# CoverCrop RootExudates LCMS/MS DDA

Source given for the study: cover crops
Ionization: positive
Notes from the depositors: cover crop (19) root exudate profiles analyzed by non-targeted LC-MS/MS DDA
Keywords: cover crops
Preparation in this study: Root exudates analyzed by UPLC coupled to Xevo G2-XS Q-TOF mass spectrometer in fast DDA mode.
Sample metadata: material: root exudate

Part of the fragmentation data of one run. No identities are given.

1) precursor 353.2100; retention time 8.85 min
**++++ above 50% of base peak** 313.172 313.120 282.281 254.879 214.089 213.132 203.087 194.057 183.070 179.075 170.110 149.138 123.116
**+++ 15-50%** 321.180 312.212 277.174 265.171 250.097 240.179 232.066 225.120 212.062 208.143 199.147 195.102 193.079 190.129 172.134 170.120 154.056 152.106 139.082 119.084 112.113 107.090 90.059

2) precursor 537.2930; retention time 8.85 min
**++++ above 50% of base peak** 280.148
**+++ 15-50%** 525.332 520.320 519.322 519.302 497.322 497.253 497.222 491.224 463.220 453.179 451.256 450.284 448.309 438.253 413.300 413.202 409.939 390.249 379.094 355.143 351.182 327.162 322.288 316.172 297.230 284.246 281.152 280.164 273.167 265.181 257.090 253.148 226.138
**++ 4-15%** 258.189 59.046

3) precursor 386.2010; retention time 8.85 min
**++++ above 50% of base peak** 346.173 289.786 128.033
**+++ 15-50%** 386.199 345.122 343.245 342.251 325.226 285.200 262.057 257.862 255.137 247.070 235.138 225.129 210.124 210.112 197.966 185.076 177.169 95.056
**++ 4-15%** 369.332 359.254 354.010 345.204 300.110 295.076 285.181 283.097 264.232 263.152 258.079 245.962 211.090 170.162 155.041

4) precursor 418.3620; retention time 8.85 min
**++++ above 50% of base peak** 268.298
**+++ 15-50%** 269.309
**++ 4-15%** 400.315 379.149 337.115 306.247 269.294 231.148 132.992
**+ below 4%** 383.246 379.210 359.114 337.177 336.220 336.145 333.234 332.232 319.257 290.828 284.259 277.129 270.899 263.169 263.122 262.099 261.164 259.163 246.198 239.242 231.105 213.046 209.084 175.191 121.100 120.945 105.076

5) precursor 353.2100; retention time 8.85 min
**++++ above 50% of base peak** 353.212 310.189 275.198 267.137 251.164 178.134 167.062 152.102 137.066
**+++ 15-50%** 330.312 315.166 312.225 308.131 304.115 296.126 294.214 291.231 279.162 277.159 254.850 247.198 243.104 238.123 225.116 205.072 194.122 191.129 187.105 182.890 181.040 172.132 164.990 150.102 125.072 124.106 117.072

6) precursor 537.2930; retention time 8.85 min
**++++ above 50% of base peak** 305.114 280.151 150.029
**+++ 15-50%** 520.340 520.302 519.325 519.304 496.260 492.137 490.323 487.697 480.295 479.025 477.218 461.219 460.342 456.695 455.348 450.292 441.039 411.148 396.186 384.194 374.885 373.223 331.144 327.139 325.715 320.212 280.167 273.186 254.124 244.182 202.106 188.106 175.148

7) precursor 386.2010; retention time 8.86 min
**++++ above 50% of base peak** 342.239 327.245 325.240 324.229 210.110 156.029 128.030
**+++ 15-50%** 386.196 369.327 346.214 346.179 341.141 323.219 311.086 305.116 305.100 305.088 304.153 261.142 257.080 253.185 247.077 239.098 218.022 209.206 179.106 172.057 171.014 155.066 139.004 137.131 129.021 129.012 105.034 103.038 79.053

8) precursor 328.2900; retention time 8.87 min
**++++ above 50% of base peak** 100.076
**++ 4-15%** 310.314

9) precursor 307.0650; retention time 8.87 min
**++++ above 50% of base peak** 267.174 265.164 251.137 243.199 236.141 220.007 160.091 106.075 105.043 105.036 105.030
**+++ 15-50%** 290.099 277.140 275.123 271.213 265.149 261.198 261.183 245.172 224.154 221.129 193.076 184.111 181.105 165.127 163.074 162.131 154.058 153.096 145.103 144.086 143.075 127.060 112.990 81.069 77.040

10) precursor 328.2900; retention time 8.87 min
**++++ above 50% of base peak** 100.076
**++ 4-15%** 311.315 310.313 310.302
**+ below 4%** 227.103

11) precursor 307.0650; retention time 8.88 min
**++++ above 50% of base peak** 267.178 229.112 225.123 107.094 105.036
**+++ 15-50%** 299.074 278.187 277.176 266.063 265.193 265.152 262.216 261.230 249.109 247.096 232.132 226.135 223.110 222.207 222.128 219.178 207.070 207.058 203.091 184.893 163.078 163.049 157.099 131.028 123.111 119.094 109.102 105.068 105.029 84.040 83.084

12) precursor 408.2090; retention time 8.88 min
**++++ above 50% of base peak** 367.152
**++ 4-15%** 368.160 368.146 267.127 267.114

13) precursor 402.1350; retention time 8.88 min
**++++ above 50% of base peak** 283.262
**+++ 15-50%** 284.267 283.273
**++ 4-15%** 284.278

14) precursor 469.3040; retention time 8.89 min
**++++ above 50% of base peak** 429.123 388.184 347.153 346.160 326.122 218.171 178.124 163.152 123.123
**+++ 15-50%** 451.369 440.242 428.258 428.245 390.237 387.185 375.195 367.240 321.137 312.185 306.250 289.214 280.990 275.166 264.268 244.111 221.125 221.079 201.100 200.146 195.148 190.995 181.118 179.079 144.052 124.078 118.074

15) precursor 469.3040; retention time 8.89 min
**++++ above 50% of base peak** 386.309 347.157 346.166
**+++ 15-50%** 452.251 451.247 441.242 429.341 429.197 410.274 388.186 387.194 385.085 383.013 366.172 353.293 347.172 346.212 304.162 273.230 272.150 272.044 271.183 261.104 256.267 243.139 242.231 239.141 217.079 215.055 192.147 181.125 177.060 136.992 127.004 123.075 95.058

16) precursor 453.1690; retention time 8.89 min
**++++ above 50% of base peak** 453.174 417.288 413.277 413.253 413.230 412.089 372.191 342.196 330.126 281.155 219.174 217.126 215.138 211.150 174.071 137.089
**+++ 15-50%** 435.309 413.185 412.223 377.311 367.132 346.044 337.114 337.037 327.177 325.161 320.302 301.153 299.150 288.151 257.107 249.173 228.109 171.063 143.165 124.054

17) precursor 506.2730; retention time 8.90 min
**++++ above 50% of base peak** 351.180 319.154 291.158
**+++ 15-50%** 365.195 323.186 263.167
**++ 4-15%** 489.313 449.376 445.328 384.215 383.187 366.214 366.197 352.180 347.190 340.663 337.203 333.173 333.160 324.190 305.195 305.174 295.124 292.169 259.145 259.130 241.136 196.178 195.113 119.056
**+ below 4%** 488.312 383.212 337.189 309.173 268.304 231.130

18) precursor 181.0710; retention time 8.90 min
**++++ above 50% of base peak** 166.079 165.071
**++ 4-15%** 167.088 167.079 141.070 98.968 98.961
**+ below 4%** 179.090 141.077 115.054

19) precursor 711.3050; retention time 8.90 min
**++++ above 50% of base peak** 367.153
**++ 4-15%** 711.311 368.156

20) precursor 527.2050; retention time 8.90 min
**++++ above 50% of base peak** 487.258 487.233 416.309 401.253 228.029
**+++ 15-50%** 524.065 510.393 509.279 498.380 486.301 485.357 481.271 469.177 467.249 433.303 428.296 421.162 419.199 399.132 394.210 353.001 352.118 327.027 319.107 255.122 253.221 242.121 238.078 231.126 221.152 221.075 207.063 206.115 117.033 112.115 105.076

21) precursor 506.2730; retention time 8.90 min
**++++ above 50% of base peak** 351.181 291.161
**+++ 15-50%** 365.196 352.187 333.173 323.187 319.166 319.150
**++ 4-15%** 489.334 453.236 443.199 429.257 397.234 384.105 383.219 337.201 324.186 309.173 305.182 305.169 292.166 287.134 277.148 268.291 263.166 259.128 245.163 231.148 231.134 145.072
**+ below 4%** 465.182 356.210 320.170 306.146 263.128 259.148

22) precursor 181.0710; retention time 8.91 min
**++++ above 50% of base peak** 166.077 165.071
**+++ 15-50%** 98.962
**++ 4-15%** 152.067 141.075 115.055 98.971
**+ below 4%** 167.088 167.078 154.073 153.077 153.068 140.053

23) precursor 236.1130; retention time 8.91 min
**++++ above 50% of base peak** 221.119 208.112
**+++ 15-50%** 221.130 207.105
**++ 4-15%** 234.130 222.130 222.112 220.117 206.096 205.093 193.088 183.129 180.136 168.084 131.087 131.048 109.102 105.077 105.018 92.964
**+ below 4%** 233.116 232.152 209.090 195.894 177.928 139.112 132.065 131.053 113.945 111.009 105.072 95.086 94.028 81.067 67.055 67.049

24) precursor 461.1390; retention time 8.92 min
**++++ above 50% of base peak** 379.116
**+++ 15-50%** 442.288 433.924 415.138 399.294 388.241 388.119 385.319 382.265 381.104 379.098 361.151 338.160 322.181 319.159 314.222 291.180 291.162 289.139 275.163 272.167 268.305 265.095 264.978 263.165 236.941 231.133 225.046 224.939 222.132 156.977 152.065 108.053
**++ 4-15%** 264.960 153.062 149.066

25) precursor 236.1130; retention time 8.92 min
**++++ above 50% of base peak** 221.121
**+++ 15-50%** 208.117 208.107 207.105
**++ 4-15%** 222.126 222.103 221.030 220.119 209.111 206.094 199.121 194.954 180.102 177.175 163.078 138.969 137.050 113.942 109.092 83.081 83.012
**+ below 4%** 220.107 218.172 195.117 190.067 180.088 179.075 178.086 165.063 152.142 136.934 128.993 125.001 112.112 96.083 81.073

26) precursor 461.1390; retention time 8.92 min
**++++ above 50% of base peak** 379.101 291.756 291.166 268.309 152.080 135.061
**+++ 15-50%** 443.283 443.269 443.146 421.283 421.209 421.184 421.014 389.260 379.157 379.113 361.139 354.065 329.158 326.231 319.164 317.043 295.190 291.195 287.167 281.105 266.993 264.970 259.030 255.193 252.982 247.155 235.959 227.169 198.098 174.939

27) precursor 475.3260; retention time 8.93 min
**++++ above 50% of base peak** 355.147 266.176
**+++ 15-50%** 462.103 453.089 448.334 435.281 435.270 429.816 419.160 415.290 394.283 393.025 388.196 368.172 362.157 359.688 355.174 353.134 352.132 345.147 343.108 340.673 319.168 319.041 308.821 289.133 281.118 280.144 247.094 240.116 207.099 207.055 205.133 203.148 199.118 192.072

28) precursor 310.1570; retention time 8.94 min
**++++ above 50% of base peak** 270.318 269.195
**+++ 15-50%** 265.205 95.085
**++ 4-15%** 292.216 280.212 268.224 265.128 263.155 238.161 229.098 223.106 223.068 201.076 199.842 190.105 186.121 181.118 180.986 175.134 170.997 167.070 163.159 158.068 149.126 146.098 135.120 123.088 117.075 109.105 109.097 107.093 107.054 91.059 84.965 69.070

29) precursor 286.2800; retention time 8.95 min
**++++ above 50% of base peak** 268.303 268.293 58.068
**+++ 15-50%** 160.911 158.100 157.106 85.100 83.090 81.079 69.069 58.062
**++ 4-15%** 270.132 269.314 259.173 246.192 240.175 239.032 229.085 228.180 226.131 218.160 217.075 205.142 201.060 200.148 200.128 175.019 171.082 169.103 163.081 162.084 143.087 115.031 108.094 62.066 62.057

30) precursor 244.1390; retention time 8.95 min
**++++ above 50% of base peak** 214.124
**+++ 15-50%** 229.148 187.100
**++ 4-15%** 215.128 215.112 212.152 160.111 143.091
**+ below 4%** 230.158 230.148 230.133 230.078 226.161 216.060 212.141 212.104 210.074 202.086 200.135 200.108 199.103 189.122 188.102 186.097 185.124 170.061 163.140 160.078 144.081 142.078 133.105 105.069 96.097 79.053

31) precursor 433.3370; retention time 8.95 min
**++++ above 50% of base peak** 293.172 265.182 233.156
**+++ 15-50%** 293.185 265.171 261.147 205.157
**++ 4-15%** 419.124 394.165 393.158 367.159 357.220 351.305 345.118 325.218 325.208 307.178 297.210 297.197 291.173 279.170 277.147 260.192 247.171 247.141 243.137 240.103 237.189 218.121 215.149 173.141 166.025 150.028 142.120 127.049 121.103

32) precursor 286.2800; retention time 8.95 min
**++++ above 50% of base peak** 268.301 58.067
**+++ 15-50%** 198.152
**++ 4-15%** 272.130 256.207 254.289 253.115 243.158 229.013 226.256 200.137 199.129 198.144 198.105 195.124 178.081 175.015 173.098 168.078 166.169 163.120 154.076 146.091 131.086 130.070 109.104 101.019 85.103 71.091 69.077 69.068 62.068 62.063
**+ below 4%** 241.182 57.073 56.056

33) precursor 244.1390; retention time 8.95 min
**++++ above 50% of base peak** 214.123
**+++ 15-50%** 229.153 229.143 215.129 214.132 188.103 187.107 187.097
**++ 4-15%** 230.150 215.138 213.020 212.147 200.149 158.096 157.100 83.085
**+ below 4%** 242.115 228.087 217.142 215.091 213.148 204.141 202.074 189.111 188.157 186.132 184.121 176.024 166.978 165.982 157.071 156.039 143.092 130.064 124.079 107.092

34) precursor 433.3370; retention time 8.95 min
**++++ above 50% of base peak** 293.176 233.155
**+++ 15-50%** 325.206 265.190 265.177 261.148 205.161
**++ 4-15%** 370.320 297.211 279.150 275.162 247.182 167.121 149.105
**+ below 4%** 415.284 393.232 373.255 357.230 351.311 351.096 331.165 309.234 297.232 297.194 293.152 281.236 234.155 228.185 219.142 177.114 169.114 165.081 149.094 143.094 121.108 107.091

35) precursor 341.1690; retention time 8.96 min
**++++ above 50% of base peak** 325.206 301.093 301.076 296.326 295.040 278.194 268.161 255.092 223.170 181.876 168.103 159.116 159.014 145.037 133.111 126.015 124.125 108.054 107.053 86.097 85.114
**+++ 15-50%** 295.205 282.188 259.182 220.080 207.122 200.202 183.127 175.137 150.127 149.021 137.113 135.035 133.102 119.089 95.082

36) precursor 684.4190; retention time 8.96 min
**++++ above 50% of base peak** 496.332 415.234 252.197
**+++ 15-50%** 684.428 667.410 666.421 497.338 397.215 227.132
**++ 4-15%** 621.186 605.979 603.300 601.295 597.342 582.295 567.294 566.347 562.953 550.250 547.142 514.343 510.366 497.317 460.078 416.234 414.187 397.233 367.162 311.100 252.221 227.123 226.168 217.101 185.122 170.112 152.107

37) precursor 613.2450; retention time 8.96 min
**++++ above 50% of base peak** 226.062
**+++ 15-50%** 327.121 126.010 113.118
**++ 4-15%** 594.289 572.276 560.948 553.278 524.343 493.243 454.735 449.286 447.657 402.189 397.194 376.240 347.126 335.201 328.128 328.108 327.164 326.112 325.102 320.924 318.148 309.164 297.156 294.198 227.076 177.110 159.108 149.064 146.093 133.086 132.964 69.077

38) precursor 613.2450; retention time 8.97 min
**++++ above 50% of base peak** 226.056
**++ 4-15%** 604.387 602.172 595.533 543.307 531.209 524.154 514.229 500.201 499.196 490.997 477.170 470.283 459.694 456.150 449.115 436.278 427.171 422.197 411.210 394.198 373.142 369.149 361.214 343.148 320.981 311.129 300.185 291.058 255.136 227.067 227.055 167.116 139.023 126.010 126.005

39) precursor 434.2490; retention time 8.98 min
**++++ above 50% of base peak** 293.175 233.155
**+++ 15-50%** 297.207 265.180
**++ 4-15%** 325.203 294.181 266.181 265.193 261.147 234.159 205.167 205.156
**+ below 4%** 357.226 298.208 275.164 261.161 251.991 247.188 247.171 243.140 215.143

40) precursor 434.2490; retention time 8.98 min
**++++ above 50% of base peak** 293.176 233.155
**+++ 15-50%** 297.207 265.181 261.150 234.158 205.159
**++ 4-15%** 357.230 325.200 298.217 294.180 293.193 266.183 237.185 215.143
**+ below 4%** 279.160 265.203 262.161 247.133 161.133
